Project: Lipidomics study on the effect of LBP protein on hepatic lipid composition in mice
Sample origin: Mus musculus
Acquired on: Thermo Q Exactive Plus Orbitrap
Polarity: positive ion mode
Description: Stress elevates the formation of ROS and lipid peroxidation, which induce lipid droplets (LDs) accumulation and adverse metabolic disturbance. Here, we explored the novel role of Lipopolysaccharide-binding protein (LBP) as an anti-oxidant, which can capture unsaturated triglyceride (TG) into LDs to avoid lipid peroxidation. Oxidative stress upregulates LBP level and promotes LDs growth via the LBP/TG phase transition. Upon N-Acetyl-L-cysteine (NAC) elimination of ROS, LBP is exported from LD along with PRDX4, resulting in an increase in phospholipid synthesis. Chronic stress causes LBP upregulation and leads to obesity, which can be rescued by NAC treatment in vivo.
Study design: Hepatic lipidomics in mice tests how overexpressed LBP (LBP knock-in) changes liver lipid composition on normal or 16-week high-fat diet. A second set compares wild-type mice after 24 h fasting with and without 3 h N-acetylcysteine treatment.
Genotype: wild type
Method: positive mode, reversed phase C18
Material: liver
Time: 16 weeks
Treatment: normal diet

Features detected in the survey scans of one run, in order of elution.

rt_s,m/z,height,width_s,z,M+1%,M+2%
750,825.628,4.3e5,5,1,38,-
750,945.630,3.2e5,7,1,46,-
750,887.598,2.1e5,7,-,-,-
750,871.624,1.9e5,7,1,63,-
750,595.533,1.8e5,7,-,-,-
750,929.604,1.7e5,7,1,35,-
750,907.622,1.6e5,8,-,-,-
750,867.612,1.6e5,8,-,-,-
750,955.584,1.2e5,5,-,-,-
750,819.697,1.1e5,7,-,-,-
750,413.313,1.0e5,5,-,-,-
750,1007.602,9.4e4,5,-,-,-
750,935.599,8.9e4,10,-,-,-
750,228.270,8.6e4,34,-,-,-
750,679.485,8.2e4,6,-,-,-
750,886.593,7.1e4,7,-,-,-
750,283.177,6.3e4,148,-,-,-
750,483.371,6.0e4,46,-,-,-
750,483.411,5.6e4,176,-,-,-
750,996.587,5.5e4,5,-,-,-
750,262.051,5.3e4,12,-,-,-
750,702.540,4.9e4,101,-,-,-
750,681.490,4.8e4,40,-,-,-
751,1238.055,4.3e5,5,1,84,-
751,939.612,1.2e5,7,-,-,-
751,1013.618,1.1e5,8,-,-,-
751,408.370,8.3e4,18,-,-,-
751,201.113,7.9e4,22,-,-,-
751,275.279,6.6e4,47,-,-,-
751,223.207,5.7e4,42,-,-,-
751,234.135,5.6e4,239,-,-,-
751,255.124,5.3e4,222,-,-,-
751,464.147,5.2e4,98,-,-,-
751,233.155,4.9e4,116,-,-,-
753,603.538,1.0e6,8,1,41,-
753,1264.071,4.9e5,5,1,76,-
753,711.518,3.9e5,7,1,51,-
753,665.586,2.1e5,8,-,-,-
753,621.549,2.1e5,7,1,41,-
753,701.489,8.9e4,5,-,-,-
